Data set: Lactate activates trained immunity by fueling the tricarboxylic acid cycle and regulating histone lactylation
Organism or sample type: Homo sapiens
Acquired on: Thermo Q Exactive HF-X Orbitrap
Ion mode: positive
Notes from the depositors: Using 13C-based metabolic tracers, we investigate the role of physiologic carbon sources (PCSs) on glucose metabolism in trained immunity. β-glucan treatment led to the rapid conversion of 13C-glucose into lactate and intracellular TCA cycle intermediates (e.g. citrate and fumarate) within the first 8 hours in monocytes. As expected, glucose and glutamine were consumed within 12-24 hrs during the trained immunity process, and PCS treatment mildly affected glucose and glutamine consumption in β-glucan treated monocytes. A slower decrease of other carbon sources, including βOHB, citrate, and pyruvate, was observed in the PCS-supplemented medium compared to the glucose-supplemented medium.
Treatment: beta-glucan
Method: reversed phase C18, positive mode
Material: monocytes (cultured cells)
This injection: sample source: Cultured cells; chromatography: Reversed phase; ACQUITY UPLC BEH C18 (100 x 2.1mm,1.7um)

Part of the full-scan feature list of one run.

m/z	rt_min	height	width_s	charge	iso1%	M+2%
177.102	3.42	2.2e4	6	-	-	-
387.215	3.42	2.2e4	4	3	60	-
370.135	3.42	2.1e4	5	-	-	-
169.086	3.42	2.1e4	41	-	-	-
237.098	3.42	1.8e4	5	-	-	-
332.218	3.43	8.4e4	5	1	19	-
202.017	3.43	8.1e4	5	-	-	-
247.129	3.43	4.2e4	5	-	-	-
311.518	3.43	2.5e4	3	-	-	-
337.139	3.44	1.7e5	7	1	19	-
254.113	3.44	1.9e4	6	-	-	-
280.118	3.44	1.6e4	4	-	-	-
302.207	3.45	1.9e5	5	1	15	-
255.116	3.45	3.8e4	5	-	-	-
325.169	3.45	3.1e4	5	-	-	-
213.160	3.45	3.0e4	6	-	-	-
249.098	3.45	2.5e4	14	-	-	-
300.677	3.45	2.1e4	5	-	-	-
244.657	3.45	2.0e4	8	-	-	-
218.139	3.47	6.0e4	9	-	-	-
363.856	3.47	3.3e4	4	3	62	-
238.964	3.47	3.1e4	4	-	-	-
260.946	3.47	2.9e4	4	-	-	-
240.961	3.47	2.6e4	4	-	-	-
262.943	3.47	2.6e4	4	-	-	-
272.135	3.47	2.3e4	4	-	-	-
207.639	3.47	2.3e4	5	-	-	-
321.111	3.47	1.8e4	4	-	-	-
378.133	3.47	1.8e4	6	-	-	-
234.124	3.49	4.3e4	5	-	-	-
218.102	3.49	4.3e4	5	-	-	-
365.182	3.49	3.7e4	4	2	37	-
348.176	3.49	3.4e4	5	-	-	-
388.201	3.49	1.6e4	5	-	-	-
237.123	3.50	2.8e5	5	1	12	-
326.495	3.50	4.1e4	5	3	50	-
224.092	3.50	2.6e4	5	-	-	-
183.065	3.50	2.3e4	51	-	-	-
174.022	3.51	2.2e5	6	1	10	-
288.173	3.51	1.6e5	4	2	30	-
250.130	3.51	1.9e4	15	-	-	-
299.094	3.52	8.9e4	4	1	24	38
218.132	3.52	6.5e4	4	-	-	-
324.093	3.52	2.6e4	4	-	-	-
363.212	3.52	2.2e4	6	-	-	-
314.091	3.52	2.2e4	3	-	-	-
347.192	3.52	2.1e4	4	-	-	-
276.655	3.52	2.1e4	3	-	-	-
153.055	3.52	1.9e4	114	-	-	-
162.055	3.52	1.8e4	7	-	-	-
185.081	3.52	1.6e4	9	-	-	-
381.193	3.52	1.6e4	3	-	-	-
296.081	3.52	1.6e4	3	-	-	-
181.987	3.53	3.1e5	21	-	-	-
263.142	3.53	1.0e5	5	1	11	-
318.166	3.53	8.5e4	5	-	-	-
222.149	3.53	8.5e4	9	1	14	-
267.134	3.53	6.7e4	5	-	-	-
241.478	3.53	5.0e4	5	3	37	-
372.132	3.53	2.9e4	4	-	-	-
262.657	3.53	2.9e4	4	-	-	-
295.165	3.53	2.5e4	5	-	-	-
289.492	3.53	2.2e4	4	-	-	-
389.203	3.53	1.8e4	5	-	-	-
192.066	3.54	1.4e5	5	1	11	9
238.107	3.54	3.9e4	5	-	-	-
176.071	3.54	3.3e4	5	-	-	-
373.208	3.54	2.6e4	5	-	-	-
361.713	3.54	2.4e4	3	-	-	-
220.060	3.54	2.3e4	5	-	-	-
206.045	3.54	2.3e4	5	-	-	-
188.034	3.54	1.7e4	4	-	-	-
250.144	3.54	1.7e4	18	-	-	-
280.129	3.54	1.6e4	4	-	-	-
281.113	3.56	2.9e5	5	1	13	-
192.069	3.56	2.6e5	5	1	7	5
174.058	3.56	6.6e4	5	-	-	-
358.197	3.56	5.3e4	5	-	-	-
286.176	3.56	4.1e4	6	-	-	-
214.051	3.56	3.8e4	5	-	-	-
336.705	3.56	2.8e4	5	-	-	-
253.128	3.56	2.6e4	6	-	-	-
277.006	3.56	1.9e4	3	-	-	-
316.512	3.57	3.2e5	5	3	42	-
178.134	3.57	1.4e5	8	1	10	-
282.839	3.57	9.7e4	4	-	-	-
295.129	3.57	6.6e4	4	-	-	-
308.195	3.57	4.8e4	5	-	-	-
388.172	3.57	4.4e4	4	2	39	-
304.527	3.57	4.3e4	4	3	33	-
304.150	3.57	3.7e4	5	-	-	-
236.128	3.57	3.0e4	8	-	-	-
188.038	3.57	2.6e4	9	-	-	-
377.137	3.57	2.6e4	5	-	-	-
340.684	3.57	2.6e4	8	-	-	-
256.175	3.57	2.4e4	12	-	-	-
378.680	3.57	2.1e4	4	-	-	-
239.149	3.59	1.9e5	12	-	-	-
352.186	3.59	1.2e5	5	1	20	-
330.202	3.59	4.3e4	4	-	-	-
284.207	3.59	3.8e4	12	-	-	-
277.118	3.59	3.2e4	4	-	-	-
394.842	3.59	3.0e4	4	3	55	-
287.585	3.59	2.8e4	4	-	-	-
261.131	3.59	2.8e4	11	-	-	-
280.163	3.59	2.6e4	5	-	-	-
287.171	3.59	2.4e4	3	-	-	-
332.841	3.59	2.3e4	3	-	-	-
349.179	3.60	4.8e4	5	2	32	-
251.173	3.60	3.5e4	4	-	-	-
261.123	3.60	3.0e4	5	-	-	-
260.160	3.60	2.7e4	5	-	-	-
396.176	3.60	2.7e4	5	-	-	-
367.655	3.60	2.4e4	5	-	-	-
190.936	3.61	3.6e4	4	-	-	-
188.939	3.61	3.5e4	4	-	-	-
309.666	3.61	1.8e4	4	-	-	-
296.134	3.63	2.2e4	5	-	-	-
272.179	3.63	1.9e4	4	-	-	-
348.176	3.64	6.6e4	5	-	-	-
320.164	3.64	4.4e4	4	-	-	-
183.113	3.64	3.7e4	5	-	-	-
274.176	3.64	3.2e4	5	-	-	-
293.604	3.65	3.0e4	5	-	-	-
230.102	3.65	2.9e4	5	-	-	-
332.181	3.65	2.1e4	8	-	-	-
301.187	3.65	1.6e4	3	-	-	-
227.575	3.66	3.1e5	4	2	16	-
394.164	3.66	1.1e5	5	1	16	-
283.601	3.66	7.2e4	5	2	24	-
319.062	3.66	5.1e4	5	2	40	-
160.097	3.66	4.8e4	6	-	-	-
247.129	3.66	3.6e4	5	-	-	-
240.152	3.66	3.0e4	14	-	-	-
228.573	3.66	2.7e4	4	-	-	-
311.580	3.66	1.7e4	4	-	-	-
216.087	3.68	2.7e5	5	1	11	-
267.109	3.68	7.3e4	13	1	13	-
378.202	3.68	2.5e4	5	-	-	-
155.154	3.68	2.0e4	20	-	-	-
282.146	3.68	1.7e4	3	-	-	-
313.661	3.69	2.7e4	4	-	-	-
263.139	3.70	2.7e5	4	1	15	-
206.056	3.70	4.3e4	5	-	-	-
190.053	3.70	4.0e4	5	-	-	-
359.857	3.70	2.6e4	3	3	59	-
363.212	3.70	2.2e4	5	-	-	-
166.050	3.71	2.7e5	2	1	11	-
304.187	3.71	1.1e5	4	1	13	-
292.129	3.71	8.3e4	4	-	-	-
295.165	3.71	3.8e4	4	-	-	-
325.169	3.71	3.7e4	5	-	-	-
281.113	3.71	2.6e4	4	-	-	-
318.166	3.71	2.1e4	5	-	-	-
237.668	3.71	1.9e4	3	-	-	-
181.086	3.71	1.6e4	46	-	-	-
225.123	3.73	5.8e4	4	-	-	-
261.144	3.73	5.5e4	3	-	-	-
260.485	3.73	4.3e4	4	3	34	-
263.142	3.73	3.9e4	5	-	-	-
287.009	3.73	3.4e4	5	-	-	-
206.043	3.73	3.2e4	4	-	-	-
178.061	3.73	2.9e4	5	-	-	-
184.061	3.73	2.9e4	5	-	-	-
329.692	3.73	2.7e4	4	-	-	-
289.212	3.73	2.5e4	4	-	-	-
268.998	3.73	2.4e4	4	-	-	-
218.212	3.73	2.1e4	4	-	-	-
248.059	3.73	1.9e4	8	-	-	-
390.224	3.73	1.9e4	4	-	-	-
378.224	3.73	1.7e4	4	-	-	-
236.092	3.74	2.7e5	4	1	13	-
216.123	3.74	4.2e4	7	-	-	-
319.140	3.74	4.0e4	4	-	-	-
343.695	3.74	2.1e4	4	-	-	-
361.197	3.75	3.2e4	7	-	-	-
355.708	3.75	2.1e4	4	-	-	-
392.409	3.75	2.0e4	5	-	-	-
321.676	3.77	3.7e4	5	-	-	-
314.207	3.77	3.7e4	4	-	-	-
222.663	3.77	2.1e4	3	-	-	-
244.658	3.77	1.8e4	4	-	-	-
180.102	3.78	7.5e4	4	-	-	-
262.119	3.78	6.0e4	6	1	12	-
287.681	3.78	5.0e4	4	2	24	-
358.552	3.78	4.8e4	4	3	45	-
242.102	3.78	3.1e4	9	-	-	-
251.175	3.78	3.0e4	6	-	-	-
362.192	3.78	1.7e4	10	-	-	-
333.156	3.78	1.6e4	5	-	-	-
308.195	3.79	4.0e4	4	2	26	-
351.130	3.79	1.6e4	6	-	-	-
276.134	3.80	1.2e5	4	1	16	-
340.191	3.80	6.8e4	4	3	48	-
322.690	3.80	6.6e4	4	2	32	-
328.206	3.80	3.3e4	4	3	48	-
286.176	3.80	2.7e4	8	-	-	-
370.136	3.81	2.5e4	4	-	-	-
182.081	3.81	2.5e4	56	-	-	-
303.164	3.82	8.0e4	8	-	-	-
